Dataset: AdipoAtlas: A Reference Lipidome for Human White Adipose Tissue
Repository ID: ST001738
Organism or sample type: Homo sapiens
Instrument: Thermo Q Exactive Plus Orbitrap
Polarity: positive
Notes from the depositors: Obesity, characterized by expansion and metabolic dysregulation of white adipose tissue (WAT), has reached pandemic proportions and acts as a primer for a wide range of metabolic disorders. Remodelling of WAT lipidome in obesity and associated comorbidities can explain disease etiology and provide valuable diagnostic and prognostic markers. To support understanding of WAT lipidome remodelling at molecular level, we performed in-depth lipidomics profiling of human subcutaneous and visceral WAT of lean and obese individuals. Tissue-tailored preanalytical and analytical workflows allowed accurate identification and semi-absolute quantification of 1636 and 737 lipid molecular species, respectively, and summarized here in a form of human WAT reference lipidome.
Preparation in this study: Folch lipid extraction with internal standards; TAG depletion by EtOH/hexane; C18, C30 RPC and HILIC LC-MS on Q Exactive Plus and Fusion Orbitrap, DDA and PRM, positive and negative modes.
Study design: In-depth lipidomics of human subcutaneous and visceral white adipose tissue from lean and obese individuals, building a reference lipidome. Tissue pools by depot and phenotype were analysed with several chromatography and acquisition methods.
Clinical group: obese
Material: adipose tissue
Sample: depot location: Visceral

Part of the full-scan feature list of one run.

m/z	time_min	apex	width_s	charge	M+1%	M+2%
151.098	3.91	6.5e5	3	-	-	-
165.114	3.91	5.3e5	3	-	-	-
381.741	3.91	3.9e5	11	2	61	-
214.084	3.91	3.8e5	13	-	-	-
743.501	3.91	3.0e5	6	2	91	-
198.997	3.91	1.8e5	13	-	-	-
723.515	3.92	1.2e6	12	-	-	-
659.481	3.92	4.2e5	10	1	48	-
226.253	3.92	2.3e5	8	-	-	-
524.380	3.92	2.3e5	9	1	30	-
744.506	3.93	2.5e5	2	-	-	-
177.981	3.95	1.9e6	71	-	-	-
183.062	3.95	1.6e6	3	-	-	-
792.554	3.95	1.0e6	11	1	60	-
256.275	3.95	3.2e5	5	-	-	-
359.713	3.95	2.2e5	23	-	-	-
233.112	3.95	1.9e5	3	-	-	-
779.529	3.95	1.8e5	6	-	-	-
228.069	3.95	5.8e5	319	-	-	-
256.263	3.95	2.2e5	18	-	-	-
764.522	3.96	1.5e6	9	-	-	-
794.570	3.96	1.0e6	10	1	47	-
790.537	3.96	8.1e5	12	1	48	-
754.574	3.97	1.5e6	6	-	-	-
770.559	3.97	1.3e6	9	1	22	-
390.733	3.98	5.9e5	27	1	18	-
214.095	3.98	4.0e5	15	-	-	-
403.754	3.98	2.0e5	7	-	-	-
765.527	3.99	7.3e5	9	-	-	-
325.242	3.99	3.1e5	4	-	-	-
746.018	3.99	1.8e5	9	-	-	-
645.968	3.99	1.7e5	9	-	-	-
366.218	4.00	7.4e5	6	1	32	-
176.023	4.01	1.3e6	6	-	-	-
348.722	4.01	1.1e6	24	-	-	-
358.239	4.01	3.6e5	7	-	-	-
740.559	4.01	2.3e5	11	-	-	-
214.085	4.02	4.3e5	10	-	-	-
756.592	4.02	4.2e5	11	1	54	-
443.273	4.02	2.0e5	19	-	-	-
714.543	4.03	1.5e6	10	-	-	-
696.438	4.03	1.2e6	19	1	35	-
755.579	4.03	1.0e6	12	-	-	-
272.258	4.03	9.5e5	6	1	19	-
780.459	4.03	8.7e5	21	1	42	15
796.586	4.03	7.7e5	8	1	54	-
732.581	4.03	6.1e5	12	-	-	-
782.607	4.03	3.4e5	7	1	39	23
202.217	4.03	3.4e5	6	-	-	-
321.290	4.03	3.4e5	5	1	22	-
645.466	4.03	3.3e5	11	-	-	-
758.607	4.03	2.8e5	13	-	-	-
745.516	4.03	2.3e5	9	-	-	-
762.504	4.03	2.2e5	6	1	46	-
806.500	4.03	2.0e5	10	-	-	-
788.520	4.03	1.9e5	11	-	-	-
741.562	4.03	1.9e5	9	-	-	-
747.026	4.03	1.7e5	10	1	54	-
401.724	4.04	3.4e5	9	-	-	-
754.538	4.04	2.3e5	8	1	64	-
653.427	4.05	1.2e6	53	2	71	-
349.224	4.05	3.7e5	10	-	-	-
153.114	4.06	9.1e5	3	-	-	-
496.348	4.06	8.0e5	8	1	24	-
715.547	4.06	5.9e5	10	-	-	-
228.244	4.06	3.7e5	5	-	-	-
383.757	4.06	1.9e5	10	-	-	-
698.512	4.07	8.5e5	10	-	-	-
716.559	4.07	7.3e5	10	1	50	-
753.514	4.07	2.1e5	6	2	91	-
766.506	4.07	1.9e5	12	-	-	-
177.981	4.08	1.9e6	10	-	-	-
316.212	4.08	6.1e5	5	1	19	-
771.574	4.08	5.9e5	10	-	-	-
359.175	4.08	4.8e5	6	1	25	-
738.507	4.08	4.0e5	16	1	41	-
199.006	4.08	2.1e5	12	-	-	-
239.212	4.08	9.5e5	5	1	17	-
355.220	4.08	2.9e5	14	-	-	-
369.741	4.08	2.5e5	9	-	-	-
370.749	4.08	1.9e5	22	-	-	-
293.201	4.08	1.8e5	6	-	-	-
153.114	4.09	8.0e5	6	-	-	-
210.097	4.09	4.9e5	8	-	-	-
167.129	4.09	3.1e5	5	-	-	-
177.114	4.09	2.2e5	4	-	-	-
152.118	4.09	1.8e5	4	-	-	-
770.570	4.10	1.1e6	9	-	-	-
340.394	4.10	5.1e5	5	1	25	-
699.515	4.10	4.2e5	8	-	-	-
772.586	4.10	3.7e5	12	1	59	-
738.473	4.10	3.3e5	9	-	-	-
506.288	4.10	2.2e5	10	-	-	-
215.053	4.10	2.1e5	9	-	-	-
740.489	4.10	2.0e5	9	-	-	-
192.124	4.11	4.1e5	9	-	-	-
688.528	4.11	2.2e5	11	1	53	-
306.279	4.12	8.2e5	5	1	25	-
214.084	4.12	4.2e5	7	-	-	-
214.095	4.12	3.5e5	8	-	-	-
250.180	4.13	3.7e5	5	-	-	-
193.071	4.13	3.0e5	10	-	-	-
743.542	4.14	1.8e6	10	-	-	-
674.512	4.14	1.6e6	10	1	38	-
782.500	4.14	1.9e5	10	1	68	-
676.528	4.14	4.4e5	15	-	-	-
732.555	4.14	2.5e5	11	-	-	-
609.903	4.14	2.5e5	7	-	-	-
774.601	4.14	2.2e5	12	1	57	-
219.018	4.15	3.8e5	9	-	-	-
730.540	4.15	2.0e5	9	1	66	-
312.362	4.16	1.1e6	5	1	25	-
677.531	4.17	1.9e5	11	-	-	-
369.384	4.18	7.4e5	5	1	30	-
750.463	4.18	2.1e5	7	-	-	-
714.507	4.19	4.2e5	10	1	44	-
336.290	4.21	2.3e6	5	1	23	-
711.566	4.22	1.2e6	12	1	42	9
282.155	4.22	1.2e6	11	-	-	-
720.544	4.22	7.6e5	11	1	18	-
174.185	4.22	2.5e5	6	-	-	-
163.098	4.23	6.9e5	4	-	-	-
378.746	4.24	3.0e5	14	-	-	-
216.196	4.24	1.9e5	6	-	-	-
217.050	4.25	1.3e6	8	-	-	-
681.495	4.25	4.5e5	16	1	39	-
214.084	4.25	4.1e5	12	-	-	-
391.754	4.25	2.9e5	17	-	-	-
690.507	4.26	1.1e6	11	1	36	-
689.456	4.26	5.2e5	42	-	-	-
265.128	4.26	2.4e5	9	-	-	-
283.158	4.26	1.8e5	9	-	-	-
287.110	4.27	4.7e5	10	1	19	-
199.006	4.27	2.3e5	28	-	-	-
377.738	4.27	1.8e5	12	-	-	-
214.095	4.27	3.7e5	10	-	-	-
163.967	4.27	2.6e5	109	-	-	-
198.997	4.28	2.1e5	5	-	-	-
704.560	4.29	3.7e5	11	1	47	-
681.996	4.29	3.2e5	20	-	-	-
341.353	4.30	2.0e5	5	-	-	-
619.755	4.30	1.9e5	7	-	-	-
693.526	4.31	2.0e5	9	-	-	-
214.095	4.32	3.5e5	7	-	-	-
151.098	4.33	1.3e6	3	-	-	-
153.114	4.33	9.8e5	2	-	-	-
165.114	4.33	7.3e5	3	-	-	-
178.109	4.33	5.8e5	2	-	-	-
192.125	4.33	3.6e5	4	-	-	-
167.129	4.33	3.2e5	5	-	-	-
180.125	4.33	3.2e5	2	-	-	-
190.109	4.33	3.2e5	4	-	-	-
194.140	4.33	3.1e5	4	-	-	-
177.114	4.33	2.6e5	4	-	-	-
161.082	4.33	2.3e5	2	-	-	-
167.093	4.33	2.2e5	4	-	-	-
176.093	4.33	2.1e5	4	-	-	-
155.129	4.33	2.0e5	4	-	-	-
204.124	4.33	2.0e5	5	-	-	-
219.135	4.33	2.0e5	2	-	-	-
206.140	4.33	1.8e5	3	-	-	-
205.086	4.33	1.8e5	36	-	-	-
675.440	4.34	1.6e6	41	2	73	-
411.234	4.34	7.3e5	11	-	-	-
692.524	4.34	3.2e5	10	-	-	-
256.300	4.34	2.8e5	6	-	-	-
690.459	4.34	2.2e5	23	-	-	-
677.918	4.34	1.7e5	21	-	-	-
302.196	4.34	7.3e5	17	1	24	-
365.244	4.34	6.8e5	7	1	23	-
471.266	4.34	5.6e5	10	1	19	-
493.248	4.34	3.7e5	8	-	-	-
310.155	4.34	2.9e5	5	-	-	-
634.765	4.34	2.9e5	8	-	-	-
201.005	4.35	1.9e5	62	-	-	-
233.201	4.36	1.8e5	4	-	-	-
229.191	4.37	7.7e5	6	-	-	-
667.479	4.37	2.8e5	10	2	77	-
353.084	4.38	2.5e5	99	-	-	-
201.002	4.38	2.5e5	29	-	-	-
198.996	4.38	2.4e5	6	-	-	-
171.102	4.39	1.7e5	84	-	-	-
325.228	4.40	1.5e6	5	1	25	-
164.967	4.40	6.6e5	110	-	-	-
689.957	4.40	4.8e5	39	1	12	-
296.140	4.40	3.2e5	5	1	28	-
184.062	4.40	5.1e5	100	-	-	-
568.406	4.40	3.9e5	7	1	36	-
703.471	4.41	2.5e5	20	-	-	-
676.945	4.41	2.0e5	29	-	-	-
219.174	4.42	1.9e6	9	1	16	-
371.237	4.42	2.6e5	13	-	-	-
170.027	4.43	2.2e5	129	-	-	-
330.206	4.43	2.0e5	5	-	-	-
400.379	4.44	1.7e6	5	1	23	-
405.213	4.44	6.5e5	12	-	-	-
204.994	4.44	5.4e5	159	-	-	-
198.997	4.44	2.9e5	18	-	-	-
228.269	4.44	2.7e5	5	-	-	-
703.973	4.44	2.3e5	10	-	-	-
824.485	4.45	3.3e5	17	-	-	-
353.353	4.45	2.5e5	4	-	-	-
214.084	4.46	4.6e5	12	-	-	-
412.746	4.46	3.6e5	13	2	40	-
740.464	4.46	4.1e5	16	1	40	-
380.252	4.46	3.3e5	13	2	27	-
381.727	4.46	2.4e5	8	-	-	-
313.321	4.46	2.3e5	7	-	-	-
214.097	4.46	1.9e5	5	-	-	-
214.095	4.47	3.5e5	14	-	-	-
423.737	4.48	3.8e5	13	-	-	-
163.098	4.48	2.9e5	3	-	-	-
370.736	4.49	6.4e5	13	-	-	-
312.326	4.49	3.4e5	15	-	-	-
238.217	4.49	2.7e5	5	-	-	-
725.986	4.49	2.2e5	10	-	-	-
178.109	4.49	2.2e5	3	-	-	-
198.997	4.49	2.2e5	7	-	-	-
192.124	4.49	2.0e5	3	-	-	-
359.140	4.52	2.4e5	9	-	-	-
540.375	4.53	1.0e6	6	1	30	-
218.010	4.53	4.0e5	30	-	-	-
205.039	4.53	3.1e5	95	-	-	-
176.989	4.53	2.9e5	131	-	-	-
510.302	4.53	1.7e5	17	-	-	-
372.347	4.53	1.4e6	5	1	21	-
179.978	4.53	3.7e5	119	-	-	-
325.321	4.53	3.2e5	4	-	-	-
214.096	4.53	3.2e5	4	-	-	-
165.114	4.54	3.8e5	4	-	-	-
545.330	4.54	2.4e5	7	1	38	-
193.986	4.55	1.1e6	90	-	-	-
204.196	4.55	1.0e6	5	-	-	-
377.233	4.55	5.6e5	10	2	33	-
200.237	4.57	2.3e5	5	-	-	-
367.275	4.59	2.5e5	5	1	32	-
430.389	4.59	1.7e6	5	1	28	-
202.180	4.59	1.6e6	6	1	15	-
205.994	4.59	5.4e5	106	-	-	-
703.508	4.59	4.8e5	11	2	75	-
222.055	4.59	4.3e5	2	-	-	-
199.006	4.59	2.3e5	10	-	-	-
408.753	4.59	1.8e5	20	-	-	-
699.931	4.59	1.8e5	3	-	-	-
711.469	4.60	5.7e5	45	2	85	-
386.238	4.60	2.1e5	29	-	-	-
215.096	4.60	1.9e5	5	-	-	-
214.084	4.61	4.9e5	13	-	-	-
160.970	4.61	4.1e5	143	-	-	-
217.012	4.61	2.5e5	40	-	-	-
725.485	4.62	2.5e5	40	-	-	-
698.958	4.62	2.0e5	10	-	-	-
177.981	4.63	2.2e6	100	-	-	-
207.186	4.63	6.1e5	6	1	18	-
428.374	4.63	3.2e5	6	-	-	-
163.098	4.64	3.6e5	3	-	-	-
299.940	4.65	2.1e5	63	-	-	-
747.999	4.65	1.9e5	31	-	-	-
285.290	4.65	9.6e5	5	1	18	-
320.958	4.66	9.8e5	91	-	-	-
322.956	4.66	4.7e5	76	-	-	-
433.314	4.66	2.2e5	15	-	-	-
402.358	4.67	1.9e6	5	1	21	-
329.129	4.67	2.9e5	9	-	-	-
217.105	4.67	2.3e5	11	-	-	-
160.046	4.67	1.9e5	95	-	-	-
193.135	4.67	1.7e5	4	-	-	-
201.072	4.68	2.1e6	112	1	14	-
414.300	4.71	4.7e5	13	-	-	-
432.311	4.72	7.6e5	18	-	-	-
163.969	4.72	3.4e5	99	-	-	-
203.070	4.72	3.4e5	92	-	-	-
689.492	4.72	2.4e5	9	2	99	-
215.096	4.72	1.8e5	5	-	-	-
326.181	4.73	2.1e5	7	-	-	-
299.119	4.73	1.9e5	7	-	-	-
162.969	4.74	1.3e6	40	-	-	-
315.964	4.74	7.2e5	107	-	-	-
279.932	4.74	2.8e5	74	-	-	-
199.006	4.74	2.5e5	15	-	-	-
490.026	4.74	1.8e5	5	-	-	-
161.968	4.76	1.2e6	128	-	-	-
214.095	4.76	3.6e5	18	-	-	-
277.137	4.76	2.3e5	9	-	-	-
205.048	4.76	1.9e5	122	-	-	-
217.050	4.77	2.0e6	32	-	-	-
214.084	4.77	4.9e5	10	-	-	-
218.034	4.77	2.1e5	40	-	-	-
374.327	4.78	2.0e5	4	-	-	-
199.144	4.78	1.9e5	7	-	-	-
153.114	4.80	5.9e5	2	-	-	-
151.098	4.80	5.6e5	5	-	-	-
165.114	4.80	3.8e5	4	-	-	-
192.125	4.80	2.8e5	4	-	-	-
190.109	4.80	2.2e5	5	-	-	-
206.992	4.80	2.0e5	57	-	-	-
317.959	4.81	3.2e5	89	-	-	-
270.091	4.81	2.6e5	6	-	-	-
185.059	4.82	5.3e5	102	-	-	-
408.252	4.82	4.0e5	50	-	-	-
201.997	4.83	6.6e5	117	-	-	-
212.016	4.84	2.0e5	106	-	-	-
297.991	4.85	9.1e5	102	1	12	13
202.014	4.85	4.0e5	93	-	-	-
612.432	4.85	3.0e5	5	1	39	-
323.040	4.85	2.6e5	26	-	-	-
784.490	4.85	2.4e5	12	-	-	-
202.994	4.85	2.3e6	183	-	-	-
697.453	4.85	1.6e6	46	2	76	-
203.996	4.85	1.1e6	123	-	-	-
450.322	4.85	1.1e6	15	-	-	-
235.012	4.85	5.7e5	112	-	-	-
455.260	4.85	5.4e5	9	1	22	-
282.014	4.85	4.7e5	98	-	-	-
185.022	4.85	3.4e5	46	-	-	-
339.018	4.85	2.5e5	29	-	-	-
236.985	4.85	2.5e5	94	-	-	-
356.991	4.85	2.4e5	7	-	-	-
240.028	4.85	2.3e5	31	-	-	-
537.275	4.85	2.2e5	9	1	28	-
174.995	4.85	1.9e5	64	-	-	-
176.093	4.85	1.8e5	4	-	-	-
167.964	4.86	1.9e5	78	-	-	-
165.965	4.87	2.4e5	91	-	-	-
217.050	4.88	1.9e6	5	-	-	-
297.942	4.88	4.1e5	83	-	-	-
515.293	4.88	2.7e5	10	-	-	-
402.265	4.89	2.9e5	12	-	-	-
403.740	4.89	2.4e5	7	2	52	-
392.749	4.90	3.0e5	9	-	-	-
202.075	4.90	1.7e5	80	-	-	-
360.347	4.91	6.1e5	8	1	25	-
193.986	4.91	1.2e6	85	-	-	-
183.077	4.91	3.0e5	27	-	-	-
198.997	4.91	2.5e5	9	-	-	-
399.738	4.91	2.1e5	13	-	-	-
214.084	4.92	4.3e5	11	-	-	-
451.325	4.92	3.2e5	12	-	-	-
434.759	4.92	1.8e5	9	-	-	-
217.050	4.93	1.9e6	21	-	-	-
176.983	4.93	1.0e6	187	-	-	-
193.005	4.93	2.3e5	86	-	-	-
361.245	4.94	1.1e6	14	1	24	-
747.497	4.94	2.6e5	25	-	-	-
445.750	4.94	2.5e5	13	2	49	-
218.010	4.95	4.3e5	33	-	-	-
245.188	4.95	2.1e5	6	2	37	-
151.098	4.96	1.1e6	2	-	-	-
153.114	4.96	1.1e6	2	-	-	-
163.098	4.96	1.0e6	2	-	-	-
165.114	4.96	7.4e5	2	-	-	-
178.109	4.96	4.9e5	2	-	-	-
192.124	4.96	4.8e5	3	-	-	-
167.129	4.96	4.0e5	3	-	-	-
204.124	4.96	2.2e5	3	-	-	-
198.997	4.96	2.0e5	7	-	-	-
489.692	4.97	4.2e5	9	3	80	-
725.518	4.97	3.5e5	7	2	105	-
155.154	4.97	2.2e6	5	1	11	-
584.401	4.97	7.6e5	7	1	36	-
302.196	4.97	7.1e5	14	1	20	-
589.356	4.97	2.2e5	5	-	-	-
256.965	4.98	5.4e5	104	-	-	-
346.332	4.99	2.5e5	7	-	-	-
199.006	4.99	2.3e5	6	-	-	-
218.053	4.99	1.7e5	46	-	-	-
158.978	5.00	7.8e5	3	-	-	-
214.095	5.00	4.1e5	9	-	-	-
292.948	5.00	2.0e5	61	-	-	-
399.246	5.03	5.0e5	10	-	-	-
214.085	5.03	4.6e5	9	-	-	-
190.109	5.03	2.1e5	6	-	-	-
316.002	5.04	3.7e5	102	-	-	-
201.976	5.04	3.6e5	102	-	-	-
333.213	5.05	1.0e6	12	1	19	-
300.024	5.05	4.1e5	105	-	-	-
399.748	5.05	2.4e5	9	-	-	-
198.997	5.05	2.2e5	6	-	-	-
201.002	5.05	1.8e5	2	-	-	-
274.975	5.06	4.4e5	101	-	-	-
480.348	5.07	2.2e5	7	3	83	-
199.006	5.08	2.1e5	9	-	-	-
151.098	5.10	4.2e5	4	-	-	-
153.114	5.10	3.7e5	7	-	-	-
218.975	5.11	2.9e5	82	-	-	-
198.997	5.11	2.4e5	14	-	-	-
711.505	5.11	2.0e5	9	-	-	-
734.485	5.13	2.4e5	28	-	-	-
330.068	5.13	1.9e5	33	-	-	-
184.003	5.14	5.0e5	62	-	-	-
174.957	5.14	3.0e5	76	-	-	-
201.002	5.14	2.1e5	13	-	-	-
719.968	5.15	1.0e6	43	2	47	-
487.401	5.15	4.7e5	6	1	31	-
769.511	5.15	2.5e5	25	-	-	-
210.028	5.16	3.1e5	120	-	-	-
214.095	5.17	4.2e5	12	-	-	-
331.144	5.17	2.7e5	8	-	-	-
160.987	5.17	2.7e5	85	-	-	-
170.081	5.17	2.4e5	8	-	-	-
